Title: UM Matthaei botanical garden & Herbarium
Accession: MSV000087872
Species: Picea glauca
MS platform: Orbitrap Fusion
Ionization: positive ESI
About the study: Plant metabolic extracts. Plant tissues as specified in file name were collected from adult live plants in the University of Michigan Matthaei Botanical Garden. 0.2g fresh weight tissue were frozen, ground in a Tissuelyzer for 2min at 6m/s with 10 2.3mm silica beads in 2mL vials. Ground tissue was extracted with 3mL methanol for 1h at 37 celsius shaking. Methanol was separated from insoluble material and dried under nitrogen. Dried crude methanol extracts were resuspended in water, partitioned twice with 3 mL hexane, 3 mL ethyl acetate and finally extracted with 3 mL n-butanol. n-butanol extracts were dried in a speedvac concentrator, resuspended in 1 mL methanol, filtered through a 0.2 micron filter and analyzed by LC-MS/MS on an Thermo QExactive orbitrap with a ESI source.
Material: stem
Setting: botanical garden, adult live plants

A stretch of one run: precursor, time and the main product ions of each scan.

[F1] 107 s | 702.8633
strong (>30%): 226.9515
medium (5-30%): 90.9771 158.9642 294.9391 362.9264 430.9139

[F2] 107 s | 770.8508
strong (>30%): 226.9515
medium (5-30%): 90.9771 158.9642 294.9389 362.9263 430.9138

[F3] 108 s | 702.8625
strong (>30%): 226.9515
medium (5-30%): 90.9772 158.9642 294.9391 362.9266
weak (<5%): 430.9141

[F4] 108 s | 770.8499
strong (>30%): 226.9515
medium (5-30%): 90.9771 158.9641 294.9393 362.9265 430.9138

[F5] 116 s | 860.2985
strong (>30%): 137.0599 245.0810 377.1022 501.1540
medium (5-30%): 123.0442 255.0655 257.0812 267.0646 359.0920 365.1029 379.1180 391.1189
weak (<5%): 85.0290 145.0498 231.0659 288.0873 401.1019 450.7429 487.1425 747.9161

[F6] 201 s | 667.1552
strong (>30%): 219.0178 237.0283 353.0542 371.0648
medium (5-30%): 201.0079 227.0229 261.0293 269.0809 305.0339 311.0442 311.0917 334.6533 334.6912 353.0970 363.0615 515.1104 667.1509
weak (<5%): 218.9968 329.0563 334.7561 345.0501 422.9766

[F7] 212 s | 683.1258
strong (>30%): 369.0264
medium (5-30%): 234.9904 266.9946 278.9946 302.9948 326.0102 327.0168 368.0187
weak (<5%): 200.9847 216.9796 224.9845 265.9868 277.0015 334.6703 359.0174 379.0327 413.7686 444.0446

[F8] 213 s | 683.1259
strong (>30%): 369.0262
medium (5-30%): 234.9899 266.9953 302.9950 326.0082 327.0158 368.0193
weak (<5%): 200.9844 216.9795 224.9851 265.9877 278.9950 290.9955 309.0060 351.0146 359.0160

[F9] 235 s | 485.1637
strong (>30%): 485.1621
medium (5-30%): 241.0500 347.0957 375.0863
weak (<5%): 109.0243 213.0542 215.0691 220.8695 225.0536 241.8911 242.0562 243.0650 361.0694 363.0876 373.0935 385.0939 403.1064 421.1135 439.1237 444.1353 449.1058 467.1175

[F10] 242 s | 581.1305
strong (>30%): 283.0266 371.0579 401.0681
medium (5-30%): 131.0490 163.0752 174.9691 233.9819 241.0155 277.0156 281.0115 289.0163 295.0258 372.0632 373.0674 383.0568 385.0687 431.0778 533.1058
weak (<5%): 299.0223 341.0428 389.0672 415.0435

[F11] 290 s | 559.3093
strong (>30%): 559.3092
medium (5-30%): 387.1988 397.1252
weak (<5%): 114.1018 195.0994 266.9088 511.7906

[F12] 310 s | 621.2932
strong (>30%): 591.2815 621.2914
medium (5-30%): 452.1832 482.1934
weak (<5%): 110.0317 548.6241

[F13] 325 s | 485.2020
strong (>30%): 317.0847 485.1993
medium (5-30%): 144.9803 158.9964 205.0019 223.0125 265.0239
weak (<5%): 107.9844 141.9427 162.9919 169.8332 177.0079 248.1434

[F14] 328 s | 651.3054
strong (>30%): 452.1812 484.2081 589.2657
medium (5-30%): 122.0965 254.7231 261.0876 265.9193 334.6960 334.7324 347.1240 398.1755 401.3403 454.2013 466.1992 482.1909 488.2834 500.5023 603.2837 621.2906 651.3081

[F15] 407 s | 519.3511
strong (>30%): 177.0885 207.0991 253.1405
medium (5-30%): 82.9365 167.0563 223.1300 283.1520 295.1874 299.0612 325.1980 329.1939 334.8456 334.9094 371.2399
weak (<5%): 95.0510 193.1197 334.8105 423.1809

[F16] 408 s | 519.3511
strong (>30%): 177.0884 207.0989 253.1409
medium (5-30%): 104.1078 193.1196 223.1294 283.1516 295.1881 299.0621 325.1985 329.1933 334.8144 334.8516 371.2387
weak (<5%): 183.8432 279.9783 335.8943

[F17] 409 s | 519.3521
strong (>30%): 177.0886 207.0993 253.1408
medium (5-30%): 104.1076 184.0734 193.1201 223.1305 283.1519 295.1871 299.0619 325.1983 329.1938 371.2390
weak (<5%): 64.9936 211.8705 432.9588

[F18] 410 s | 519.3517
strong (>30%): 177.0887 207.0992 253.1409
medium (5-30%): 223.1301 283.1513 295.1884 299.0629 325.1979 329.1935 334.8311 334.8703 334.8852 371.2399
weak (<5%): 63.0142 63.0234 88.1163 151.1008 193.1192 370.0293 397.9728 446.7520

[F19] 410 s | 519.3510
strong (>30%): 177.0885 207.0992 253.1407
medium (5-30%): 193.1202 223.1310 283.1513 295.1889 299.0626 325.1964 329.1938 371.2404
weak (<5%): 61.9908 367.9861 436.1923

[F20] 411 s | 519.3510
strong (>30%): 177.0886 207.0992 253.1411
medium (5-30%): 193.1193 223.1301 283.1513 295.1879 299.0625 325.1991 329.1926 334.8269 371.2391
weak (<5%): 167.0551 291.9793 334.7891

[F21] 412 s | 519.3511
strong (>30%): 177.0885 207.0992 253.1409
medium (5-30%): 193.1207 223.1308 283.1519 295.1879 299.0631 325.1976 329.1939 334.7948 334.8351 371.2397
weak (<5%): 82.9283 134.8739 273.9155 325.1642 481.3769

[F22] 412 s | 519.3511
strong (>30%): 177.0885 207.0990 253.1407
medium (5-30%): 193.1198 223.1306 283.1515 299.0614 325.1986 329.1935 334.8367 371.2415
weak (<5%): 79.9269 90.0471 127.8850 140.1075 167.0556 295.1858 334.8000

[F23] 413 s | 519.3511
strong (>30%): 177.0885 207.0991 253.1406
medium (5-30%): 223.1307 283.1509 295.1879 299.0620 325.1989 329.1930 334.8107 371.2399
weak (<5%): 56.0768 82.9094 124.0533

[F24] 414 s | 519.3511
strong (>30%): 177.0885 207.0990 253.1411
medium (5-30%): 223.1298 283.1517 295.1879 299.0623 325.1976 329.1933 334.7895 334.8343 371.2393
weak (<5%): 82.9130 86.0975 131.1072 167.0562 193.1189 334.8676 343.2084 385.3453 423.1848

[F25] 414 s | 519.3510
strong (>30%): 177.0884 207.0991 253.1409
medium (5-30%): 193.1205 223.1299 283.1512 295.1878 299.0614 325.1990 329.1936 334.7854 334.8232 371.2387
weak (<5%): 82.9171 199.9199 280.9218 334.8833

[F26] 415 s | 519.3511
strong (>30%): 177.0885 207.0991 253.1408
medium (5-30%): 193.1192 223.1301 283.1512 295.1863 299.0628 325.1977 329.1935 371.2414
weak (<5%): 308.8490 321.3271 343.2039 344.9799

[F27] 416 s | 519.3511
strong (>30%): 177.0884 207.0990 253.1411
medium (5-30%): 223.1302 283.1513 295.1873 299.0627 325.1991 329.1934 371.2389
weak (<5%): 83.9646 193.1202 248.2621 314.8611

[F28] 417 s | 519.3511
strong (>30%): 177.0885 207.0990 253.1409
medium (5-30%): 223.1300 283.1510 295.1885 299.0615 325.1986 329.1923 371.2426
weak (<5%): 100.9517 115.9725 158.8595 166.0928 193.1199 194.7650 218.1703 248.2654 280.2078 284.2964 344.9775

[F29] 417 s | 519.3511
strong (>30%): 177.0886 207.0991 253.1411
medium (5-30%): 193.1199 223.1297 283.1512 295.1877 299.0624 325.1984 329.1924 334.7660 334.8036 334.8789 371.2398
weak (<5%): 131.1072 167.0557 224.1289

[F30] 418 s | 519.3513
strong (>30%): 177.0885 207.0993 253.1407
medium (5-30%): 193.1199 223.1303 283.1512 295.1873 299.0620 325.1982 329.1922 334.7692 334.8092 371.2403
weak (<5%): 56.0550 167.0565 223.9697 338.0995 369.9309 502.0585
